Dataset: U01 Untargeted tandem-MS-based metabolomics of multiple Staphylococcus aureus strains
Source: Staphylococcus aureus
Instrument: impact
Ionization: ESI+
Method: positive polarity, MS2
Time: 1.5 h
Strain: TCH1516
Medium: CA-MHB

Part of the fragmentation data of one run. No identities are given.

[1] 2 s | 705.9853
productMz: [257.114, 362.814, 374.007, 374.963, 474.969, 479.966, 602.017, 620.978, 622.037, 640.773, 644.012, 645.013, 646.024, 705.981]
y: [55, 65, 44, 46, 48, 64, 71, 44, 83, 62, 999, 152, 87, 391]

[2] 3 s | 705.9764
productMz: [268.021, 452.856, 602.017, 622.049, 637.948, 644.015, 645.012, 685.967, 705.974]
y: [48, 59, 180, 73, 46, 999, 173, 65, 232]

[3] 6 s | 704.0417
productMz: [80.947, 84.959, 86.095, 324.910, 326.905, 374.924, 454.825, 485.927, 600.789, 602.041, 622.024, 644.012, 645.017]
y: [60, 63, 65, 50, 48, 48, 65, 57, 46, 97, 62, 999, 246]

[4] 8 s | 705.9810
productMz: [249.085, 288.991, 293.058, 416.768, 418.130, 470.752, 496.802, 582.015, 602.021, 604.724, 622.010, 622.071, 644.015, 645.019, 645.842, 646.029, 657.992, 685.961, 705.988]
y: [66, 59, 53, 50, 51, 75, 51, 80, 216, 54, 63, 50, 999, 287, 53, 67, 49, 71, 294]

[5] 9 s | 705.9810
productMz: [300.919, 369.003, 476.952, 498.015, 602.029, 613.649, 622.031, 644.010, 645.021, 685.967, 705.981]
y: [70, 59, 77, 55, 206, 63, 58, 999, 218, 86, 220]

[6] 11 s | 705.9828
productMz: [192.088, 224.900, 466.852, 473.950, 527.862, 534.927, 537.192, 579.727, 582.030, 602.032, 603.031, 644.011, 644.158, 645.012, 690.022, 705.979]
y: [42, 39, 37, 37, 40, 46, 38, 49, 75, 104, 55, 999, 49, 112, 42, 199]

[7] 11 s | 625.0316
productMz: [393.969, 455.987, 475.995, 477.990, 540.005, 541.007, 558.018, 622.029, 623.032]
y: [33, 25, 27, 59, 123, 27, 39, 999, 301]

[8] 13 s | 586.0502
productMz: [84.082, 147.113, 175.119, 191.076, 192.080, 337.174, 338.145, 353.145, 359.164, 399.133, 415.110, 421.131, 442.195, 490.726, 491.758, 499.246, 500.243, 503.227, 505.176, 505.260, 506.258, 515.215, 521.235, 527.259, 547.115, 558.024, 583.230, 586.042]
y: [31, 52, 38, 999, 93, 70, 32, 56, 49, 34, 52, 33, 33, 32, 36, 64, 38, 32, 34, 179, 77, 85, 160, 73, 37, 58, 34, 39]

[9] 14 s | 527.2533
productMz: [98.919, 120.006, 130.086, 146.025, 147.112, 150.014, 164.027, 164.928, 169.094, 177.025, 180.001, 186.914, 191.077, 192.078, 200.039, 207.048, 216.922, 237.945, 244.871, 246.866, 254.821, 296.922, 302.824, 304.827, 306.828, 306.881, 433.123, 485.988]
y: [65, 43, 81, 50, 60, 88, 316, 142, 162, 221, 51, 126, 999, 95, 47, 81, 55, 42, 238, 157, 53, 48, 65, 152, 68, 63, 43, 45]

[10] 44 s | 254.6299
productMz: [82.054, 83.060, 84.043, 84.084, 86.099, 93.042, 95.058, 96.047, 98.067, 110.071, 111.071, 121.040, 122.071, 125.018, 125.069, 126.074, 136.070, 137.103, 139.085, 141.065, 156.075, 169.059, 181.107, 195.112, 209.100, 210.089, 223.155, 227.115]
y: [25, 56, 42, 29, 39, 57, 49, 36, 53, 999, 77, 33, 63, 32, 58, 28, 26, 27, 33, 30, 34, 32, 44, 163, 65, 37, 47, 104]

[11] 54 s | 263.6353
productMz: [83.062, 84.044, 84.083, 86.099, 96.044, 110.072, 120.080, 129.101, 130.050, 130.087, 139.090, 142.048, 143.057, 143.115, 147.114, 158.059, 164.113, 166.061, 168.096, 188.105, 198.086, 209.099, 221.105, 223.158, 224.160, 227.113, 236.137, 244.164]
y: [34, 217, 83, 68, 88, 999, 88, 156, 80, 98, 80, 180, 46, 74, 54, 53, 47, 47, 38, 43, 36, 78, 41, 101, 47, 85, 37, 149]

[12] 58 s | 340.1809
productMz: [110.071, 111.073, 130.049, 147.076, 155.092, 156.094, 158.091, 168.077, 176.081, 186.089, 220.119, 221.103, 227.103, 244.129, 248.114, 249.098, 250.104, 260.115, 266.124, 267.127, 287.123, 288.109, 289.110, 299.170, 305.137, 306.127, 323.146, 324.149]
y: [999, 48, 133, 132, 532, 52, 48, 49, 66, 102, 45, 153, 124, 114, 133, 397, 54, 123, 635, 113, 152, 463, 80, 38, 419, 97, 503, 110]

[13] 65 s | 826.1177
productMz: [146.060, 188.070, 189.072, 205.097, 622.029, 623.032]
y: [28, 346, 42, 92, 999, 142]

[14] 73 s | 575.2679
productMz: [129.065, 133.061, 171.076, 182.044, 197.128, 198.087, 199.071, 199.105, 203.139, 215.139, 216.097, 225.123, 226.082, 227.102, 241.082, 243.134, 244.092, 245.096, 258.107, 310.104, 328.115, 332.184, 345.140, 356.109, 373.135, 374.140, 486.220, 575.272]
y: [78, 327, 48, 45, 97, 117, 53, 58, 61, 183, 142, 69, 91, 119, 87, 81, 999, 89, 48, 57, 69, 50, 55, 158, 579, 89, 126, 80]

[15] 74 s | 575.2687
productMz: [129.065, 133.060, 171.076, 182.044, 197.127, 198.086, 199.072, 199.108, 203.138, 215.139, 216.097, 225.124, 226.082, 227.101, 241.082, 243.135, 244.093, 245.096, 310.104, 328.115, 345.140, 355.123, 356.109, 373.136, 374.138, 458.227, 486.220, 575.277]
y: [78, 436, 68, 44, 139, 136, 70, 70, 50, 194, 174, 72, 65, 94, 104, 84, 999, 123, 63, 95, 66, 44, 161, 576, 105, 48, 135, 59]

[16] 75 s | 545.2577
productMz: [86.096, 133.056, 157.060, 157.097, 175.071, 183.148, 185.092, 187.109, 199.109, 201.125, 203.065, 203.096, 212.104, 213.087, 227.102, 229.118, 230.114, 231.116, 244.130, 332.146, 343.200, 344.182]
y: [43, 37, 43, 21, 66, 27, 24, 21, 41, 26, 96, 22, 24, 179, 57, 31, 999, 113, 71, 70, 24, 38]

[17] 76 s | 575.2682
productMz: [129.066, 133.060, 171.076, 182.046, 197.129, 198.087, 215.138, 216.099, 217.136, 225.122, 226.081, 226.124, 227.103, 241.085, 243.132, 244.093, 245.100, 258.109, 328.116, 331.162, 332.179, 355.128, 356.110, 373.137, 374.140, 428.214, 486.219, 575.275]
y: [91, 360, 76, 52, 89, 113, 201, 161, 83, 114, 93, 63, 114, 66, 80, 999, 85, 62, 104, 54, 56, 82, 133, 505, 114, 140, 86, 51]

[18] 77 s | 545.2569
productMz: [86.097, 129.104, 133.061, 147.075, 157.058, 157.096, 175.074, 185.090, 187.108, 197.130, 199.109, 201.125, 203.065, 203.103, 213.087, 215.140, 225.121, 226.151, 227.104, 229.118, 230.113, 231.117, 244.130, 282.109, 300.151, 332.145, 344.184, 528.260]
y: [69, 35, 66, 46, 60, 43, 47, 89, 34, 51, 80, 40, 113, 42, 210, 76, 32, 38, 137, 62, 999, 81, 66, 44, 35, 98, 127, 28]

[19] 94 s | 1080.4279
productMz: [147.076, 262.103, 286.143, 373.176, 391.147, 433.159, 484.203, 492.194, 502.216, 571.238, 579.226, 580.225, 589.248, 672.283, 690.295, 706.250, 708.260, 795.302, 801.324, 819.335, 820.333, 852.319, 853.320, 934.355, 935.370, 1062.423, 1063.423, 1080.428]
y: [45, 131, 42, 48, 55, 64, 86, 124, 95, 59, 185, 40, 107, 75, 88, 62, 65, 52, 99, 147, 61, 113, 73, 128, 70, 68, 42, 999]

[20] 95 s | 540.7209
productMz: [102.055, 117.066, 130.050, 141.101, 145.061, 147.076, 156.102, 171.077, 181.061, 185.056, 189.087, 199.072, 201.123, 202.127, 203.100, 217.080, 227.066, 229.119, 231.098, 244.092, 245.076, 256.092, 262.102, 274.102, 286.105, 286.142, 332.147, 343.128]
y: [89, 47, 245, 55, 63, 171, 95, 100, 54, 151, 71, 115, 999, 76, 44, 77, 95, 169, 40, 65, 184, 164, 159, 48, 40, 71, 46, 44]

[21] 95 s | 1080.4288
productMz: [147.077, 262.101, 373.135, 373.173, 433.157, 444.171, 484.203, 492.194, 502.218, 571.235, 579.224, 580.228, 589.246, 672.283, 690.296, 706.258, 708.268, 783.311, 801.322, 802.315, 819.337, 820.332, 852.318, 853.320, 934.364, 935.366, 1062.423, 1080.427]
y: [46, 99, 44, 53, 61, 46, 83, 136, 103, 61, 211, 49, 63, 94, 121, 59, 52, 52, 114, 49, 144, 49, 131, 46, 148, 52, 77, 999]

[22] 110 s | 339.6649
productMz: [110.072, 130.049, 147.077, 147.115, 165.079, 173.128, 180.075, 189.075, 190.062, 191.061, 193.072, 194.081, 217.072, 218.055, 219.087, 227.103, 235.083, 236.085, 244.128, 253.060, 259.081, 277.089, 294.120, 304.104, 305.106, 306.108, 322.115, 323.116]
y: [99, 58, 97, 46, 44, 44, 38, 90, 265, 42, 62, 29, 202, 78, 36, 95, 999, 180, 89, 28, 58, 34, 156, 552, 85, 50, 217, 41]

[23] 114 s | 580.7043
productMz: [110.073, 127.051, 130.048, 131.054, 147.077, 156.099, 181.061, 183.111, 185.055, 199.070, 201.123, 202.126, 228.095, 229.119, 231.101, 244.093, 245.078, 256.093, 262.102, 324.193, 325.113, 343.124, 355.165, 408.158, 426.164, 456.216, 484.207, 571.232]
y: [166, 99, 523, 101, 451, 137, 128, 112, 290, 318, 999, 154, 257, 257, 155, 143, 195, 385, 274, 138, 119, 121, 169, 125, 119, 95, 191, 124]

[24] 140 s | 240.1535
productMz: [86.098, 93.044, 94.057, 109.959, 110.071, 111.054, 111.075, 116.022, 120.058, 122.011, 122.072, 123.118, 138.063, 146.053, 160.085, 161.108, 166.059, 167.059, 169.079, 178.133, 190.134, 191.135, 193.029, 203.122, 207.131, 223.161, 234.122, 235.119]
y: [83, 99, 70, 33, 999, 37, 66, 34, 38, 29, 33, 29, 61, 34, 34, 53, 192, 30, 30, 219, 172, 31, 30, 33, 59, 112, 169, 178]

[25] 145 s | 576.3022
productMz: [110.071, 155.092, 183.150, 195.113, 207.125, 217.119, 218.122, 229.155, 235.120, 236.123, 249.098, 259.137, 266.125, 267.129, 314.171, 315.169, 363.178, 364.181, 391.173, 405.722, 419.721, 420.221, 428.214, 500.237, 517.265, 545.320, 573.316, 576.300]
y: [145, 146, 64, 52, 56, 728, 77, 69, 345, 52, 98, 106, 384, 55, 999, 179, 357, 58, 73, 69, 124, 60, 68, 144, 52, 56, 131, 52]

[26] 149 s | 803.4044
productMz: [155.093, 215.138, 216.142, 217.118, 229.119, 235.118, 266.125, 314.171, 315.171, 346.199, 363.178, 405.719, 406.226, 419.722, 420.223, 455.216, 468.250, 468.751, 477.197, 500.240, 524.311, 573.314, 576.303, 576.804, 577.305, 577.804, 628.296, 629.298]
y: [41, 346, 52, 265, 63, 62, 131, 999, 192, 39, 123, 67, 33, 140, 79, 42, 91, 44, 33, 51, 37, 80, 833, 540, 196, 53, 130, 42]

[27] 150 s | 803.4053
productMz: [110.069, 201.123, 215.139, 216.141, 217.118, 229.118, 235.117, 266.124, 314.171, 315.174, 346.202, 363.175, 405.721, 406.227, 419.720, 420.221, 455.216, 468.246, 468.750, 477.196, 500.236, 573.314, 576.303, 576.804, 577.304, 577.808, 628.296, 629.300]
y: [37, 54, 351, 45, 228, 83, 59, 116, 999, 149, 39, 104, 71, 32, 159, 70, 72, 82, 44, 49, 44, 94, 620, 402, 158, 39, 100, 39]

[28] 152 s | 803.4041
productMz: [155.091, 201.120, 215.137, 217.118, 235.118, 244.128, 259.135, 266.125, 314.171, 315.173, 316.182, 363.174, 364.183, 419.721, 420.228, 468.249, 468.751, 477.194, 500.234, 573.316, 576.303, 576.804, 577.303, 577.807, 617.320, 628.294, 629.295, 803.413]
y: [37, 50, 211, 201, 41, 57, 38, 151, 999, 183, 38, 135, 34, 157, 111, 69, 36, 43, 70, 135, 645, 428, 150, 55, 30, 118, 41, 41]

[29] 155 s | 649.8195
productMz: [183.148, 195.114, 217.119, 218.122, 219.080, 221.103, 235.119, 285.102, 302.153, 310.142, 314.171, 315.173, 324.139, 349.163, 363.176, 374.174, 388.170, 388.671, 391.172, 413.162, 436.698, 479.238, 493.236, 493.740, 573.313, 647.272, 648.314, 649.817]
y: [56, 43, 584, 59, 43, 85, 107, 126, 55, 58, 999, 171, 46, 63, 113, 50, 232, 83, 46, 128, 43, 56, 94, 46, 79, 80, 52, 93]

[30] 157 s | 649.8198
productMz: [129.103, 138.055, 202.053, 217.118, 218.122, 221.103, 235.119, 266.128, 285.102, 302.151, 310.141, 314.171, 315.175, 332.652, 349.165, 363.177, 388.170, 388.668, 391.173, 413.162, 436.693, 479.241, 493.239, 493.739, 573.322, 647.269, 648.312, 649.819]
y: [81, 63, 56, 668, 53, 90, 141, 58, 146, 119, 52, 999, 187, 81, 89, 125, 280, 106, 49, 179, 63, 70, 135, 73, 78, 87, 58, 87]

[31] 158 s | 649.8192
productMz: [129.103, 171.115, 181.098, 183.150, 199.107, 215.139, 217.118, 218.122, 221.102, 235.119, 261.145, 285.102, 302.153, 310.138, 314.171, 315.173, 349.158, 363.179, 388.171, 388.671, 413.161, 459.246, 460.248, 493.239, 573.315, 647.269, 648.318, 649.820]
y: [67, 73, 98, 75, 163, 61, 564, 70, 67, 128, 67, 133, 75, 78, 999, 127, 85, 111, 233, 107, 181, 270, 88, 98, 64, 85, 69, 71]

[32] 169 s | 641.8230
productMz: [110.071, 166.062, 183.149, 195.112, 217.118, 218.122, 235.119, 241.112, 252.081, 266.125, 269.106, 270.109, 302.145, 314.171, 315.173, 363.178, 380.173, 380.675, 391.172, 397.164, 398.171, 428.700, 474.210, 485.240, 545.320, 573.314, 631.274, 641.819]
y: [60, 53, 40, 46, 610, 77, 159, 50, 62, 93, 279, 40, 40, 999, 183, 182, 183, 60, 65, 211, 42, 50, 40, 75, 40, 78, 89, 70]

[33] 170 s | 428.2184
productMz: [101.071, 110.071, 155.092, 166.061, 183.149, 199.108, 207.123, 209.092, 217.119, 235.119, 241.111, 252.080, 259.137, 266.125, 269.107, 270.109, 294.122, 296.160, 302.146, 324.656, 345.166, 363.178, 366.174, 380.172, 380.673, 391.172, 397.166, 398.168]
y: [215, 785, 207, 311, 157, 128, 220, 131, 504, 392, 167, 283, 163, 481, 999, 132, 158, 131, 300, 265, 125, 432, 163, 487, 175, 185, 702, 147]

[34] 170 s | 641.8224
productMz: [166.061, 195.113, 217.118, 218.121, 235.120, 241.113, 252.080, 266.124, 269.107, 314.171, 315.175, 324.656, 363.178, 364.183, 366.179, 380.172, 380.673, 391.172, 397.165, 398.169, 428.697, 471.243, 485.241, 485.743, 533.767, 573.315, 631.273, 641.822]
y: [81, 57, 608, 94, 190, 60, 42, 89, 286, 999, 172, 59, 203, 45, 46, 193, 68, 83, 243, 66, 45, 61, 57, 59, 42, 95, 86, 95]

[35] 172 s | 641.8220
productMz: [129.103, 166.060, 197.130, 199.107, 215.137, 217.118, 218.120, 235.119, 241.084, 244.133, 259.095, 266.124, 269.107, 276.113, 314.172, 315.176, 324.655, 363.173, 380.168, 391.172, 397.165, 417.166, 471.250, 474.215, 485.242, 485.750, 631.274, 641.818]
y: [126, 109, 103, 78, 99, 769, 91, 145, 112, 102, 165, 169, 309, 82, 999, 122, 81, 137, 172, 114, 266, 74, 119, 86, 100, 82, 81, 83]

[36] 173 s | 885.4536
productMz: [155.080, 215.139, 216.142, 268.165, 272.160, 273.164, 339.239, 367.234, 385.244, 386.248, 387.249]
y: [24, 999, 109, 46, 239, 30, 43, 34, 865, 173, 23]

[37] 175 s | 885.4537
productMz: [169.132, 171.112, 215.139, 216.142, 268.165, 272.160, 273.167, 314.172, 316.187, 324.156, 339.244, 367.232, 385.244, 386.248, 437.241, 522.219, 653.313, 670.340, 671.330, 672.322]
y: [28, 23, 999, 98, 53, 257, 31, 24, 26, 34, 38, 21, 653, 123, 33, 34, 35, 84, 122, 28]

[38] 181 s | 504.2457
productMz: [104.054, 110.069, 120.083, 129.102, 130.049, 132.106, 136.075, 147.077, 167.082, 169.132, 172.114, 181.095, 183.111, 187.105, 197.126, 201.124, 217.136, 226.113, 227.102, 229.156, 233.095, 240.108, 242.152, 244.127, 244.167, 245.132, 258.144, 302.152]
y: [318, 181, 259, 688, 221, 181, 172, 404, 304, 176, 357, 241, 351, 224, 178, 172, 757, 282, 303, 200, 221, 228, 218, 999, 216, 516, 232, 263]

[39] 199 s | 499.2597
productMz: [110.071, 129.101, 155.091, 156.077, 181.097, 191.081, 192.084, 199.111, 209.092, 217.118, 218.120, 249.098, 266.124, 296.161, 300.143, 302.160, 314.171, 315.173, 318.154, 328.679, 346.150, 347.153, 363.177, 364.181, 446.215, 447.219, 474.208, 475.211]
y: [212, 87, 137, 47, 179, 296, 48, 95, 84, 999, 125, 66, 216, 76, 60, 100, 492, 100, 123, 60, 611, 100, 575, 92, 340, 82, 970, 228]

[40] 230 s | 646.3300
productMz: [104.052, 171.113, 175.108, 181.097, 199.108, 201.106, 209.092, 217.137, 218.139, 227.103, 229.101, 245.131, 288.192, 340.133, 341.136, 342.133, 342.184, 358.143, 359.147, 425.222, 426.225, 443.233, 447.224, 453.216, 471.228, 510.237, 516.285, 646.331]
y: [186, 50, 53, 141, 229, 86, 219, 415, 47, 197, 137, 72, 102, 999, 183, 65, 51, 214, 54, 317, 69, 55, 80, 135, 99, 74, 48, 73]

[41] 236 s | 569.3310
productMz: [115.086, 129.102, 133.061, 169.133, 183.149, 197.127, 198.124, 212.102, 213.087, 214.093, 226.119, 227.120, 229.154, 230.113, 231.116, 243.136, 244.134, 262.138, 328.223, 338.135, 339.202, 340.205, 359.193, 371.191, 440.253, 468.246, 469.250, 553.339]
y: [28, 39, 50, 155, 34, 70, 77, 25, 178, 27, 325, 50, 52, 999, 83, 59, 34, 25, 43, 47, 189, 36, 47, 30, 37, 267, 78, 33]

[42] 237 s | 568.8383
productMz: [115.086, 129.102, 133.061, 197.129, 198.124, 213.087, 214.090, 226.118, 227.122, 230.113, 231.116, 243.136, 339.203, 340.206, 356.221, 371.193, 440.250, 451.222, 453.282, 468.245, 469.248, 553.334, 566.365, 567.315]
y: [31, 54, 57, 25, 67, 182, 20, 353, 40, 999, 111, 45, 195, 41, 26, 25, 38, 22, 21, 318, 78, 41, 21, 29]

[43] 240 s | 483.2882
productMz: [86.097, 155.081, 167.117, 169.134, 171.114, 183.149, 184.154, 195.114, 197.128, 211.144, 212.103, 212.145, 215.139, 216.142, 217.137, 230.115, 294.180, 308.197, 309.200, 312.192, 313.153, 337.222, 365.220, 391.234, 409.244, 421.276, 426.271, 440.254]
y: [63, 76, 41, 61, 45, 334, 41, 86, 41, 254, 46, 41, 999, 137, 51, 47, 106, 215, 48, 119, 47, 38, 68, 128, 170, 43, 74, 64]

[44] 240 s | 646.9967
productMz: [120.080, 195.113, 226.118, 235.118, 266.125, 278.149, 296.160, 314.135, 315.153, 323.171, 331.161, 363.179, 395.229, 405.721, 419.721, 420.220, 428.214, 429.217, 468.247, 500.237, 558.293, 567.297, 567.796, 573.312, 607.824, 616.831, 617.335, 628.296]
y: [296, 252, 477, 240, 348, 330, 254, 145, 167, 274, 489, 317, 199, 144, 284, 143, 999, 205, 155, 159, 209, 143, 142, 165, 139, 285, 177, 268]

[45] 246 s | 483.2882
productMz: [86.097, 98.061, 101.071, 126.055, 126.091, 155.081, 169.134, 183.148, 195.113, 199.106, 211.144, 212.104, 212.147, 215.139, 216.144, 217.137, 230.110, 244.165, 294.180, 308.198, 312.193, 313.150, 365.221, 391.235, 409.246, 421.280, 426.269, 440.246]
y: [53, 50, 43, 79, 44, 52, 45, 335, 76, 34, 283, 40, 48, 999, 114, 35, 49, 45, 110, 191, 119, 36, 58, 119, 118, 47, 75, 55]

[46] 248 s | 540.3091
productMz: [86.097, 126.054, 126.091, 141.102, 155.117, 167.118, 169.132, 183.112, 183.148, 195.112, 200.139, 201.141, 211.144, 215.139, 216.143, 228.134, 230.114, 294.181, 308.196, 312.191, 316.187, 365.218, 391.234, 409.244, 426.271, 440.249, 519.293, 537.302]
y: [67, 55, 42, 115, 190, 42, 37, 157, 136, 89, 737, 71, 114, 999, 113, 87, 62, 71, 170, 78, 62, 39, 104, 150, 72, 43, 48, 139]

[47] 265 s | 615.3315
productMz: [102.055, 136.075, 147.113, 155.082, 183.149, 197.128, 213.088, 217.133, 225.122, 235.144, 240.169, 241.082, 243.134, 244.133, 245.128, 252.134, 259.092, 262.139, 263.138, 337.223, 338.225, 354.167, 359.192, 360.196, 365.219, 484.268, 577.298, 609.343]
y: [139, 594, 91, 280, 268, 369, 159, 671, 161, 457, 91, 161, 312, 91, 340, 166, 169, 373, 221, 540, 143, 161, 999, 218, 453, 116, 108, 116]

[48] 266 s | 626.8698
productMz: [104.053, 155.081, 171.149, 181.097, 183.149, 209.092, 217.135, 218.139, 229.155, 230.157, 245.129, 286.177, 337.224, 340.133, 341.135, 383.230, 384.233, 425.221, 453.217, 472.280, 479.275, 510.236, 527.801, 528.303, 528.806, 530.298, 583.324, 624.035]
y: [74, 175, 69, 97, 55, 134, 531, 68, 858, 112, 241, 405, 65, 539, 94, 999, 189, 236, 97, 83, 66, 59, 254, 161, 74, 93, 75, 79]

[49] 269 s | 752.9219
productMz: [173.128, 215.139, 216.141, 226.119, 230.113, 308.197, 316.186, 340.161, 341.164, 357.188, 391.234, 409.244, 425.250, 426.248, 453.245, 454.247, 522.268, 537.303, 540.278, 610.355, 620.339, 625.366, 635.350, 636.343, 638.349, 639.352, 653.361, 654.363]
y: [77, 999, 111, 270, 83, 69, 125, 449, 75, 56, 60, 81, 132, 53, 358, 94, 90, 115, 92, 56, 101, 60, 138, 100, 239, 84, 287, 100]

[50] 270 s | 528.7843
productMz: [86.097, 102.055, 127.085, 132.101, 141.101, 155.081, 169.096, 173.128, 186.123, 187.071, 187.127, 189.085, 197.128, 201.123, 214.118, 219.133, 229.118, 229.153, 256.129, 284.124, 285.128, 300.155, 369.212, 370.215, 397.208, 398.211, 468.280, 496.276]
y: [45, 57, 149, 157, 143, 319, 144, 107, 685, 69, 50, 39, 43, 100, 89, 223, 40, 97, 138, 999, 162, 57, 260, 48, 402, 81, 61, 123]

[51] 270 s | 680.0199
productMz: [110.072, 120.080, 195.113, 205.119, 211.145, 212.139, 226.118, 235.117, 244.127, 266.124, 278.150, 296.160, 315.157, 323.171, 363.179, 395.231, 410.203, 419.723, 420.219, 430.227, 468.246, 527.281, 528.283, 567.295, 573.317, 607.822, 616.834, 628.294]
y: [247, 276, 229, 513, 227, 321, 666, 310, 280, 491, 275, 317, 224, 526, 452, 269, 241, 338, 287, 337, 245, 999, 333, 258, 282, 225, 407, 262]
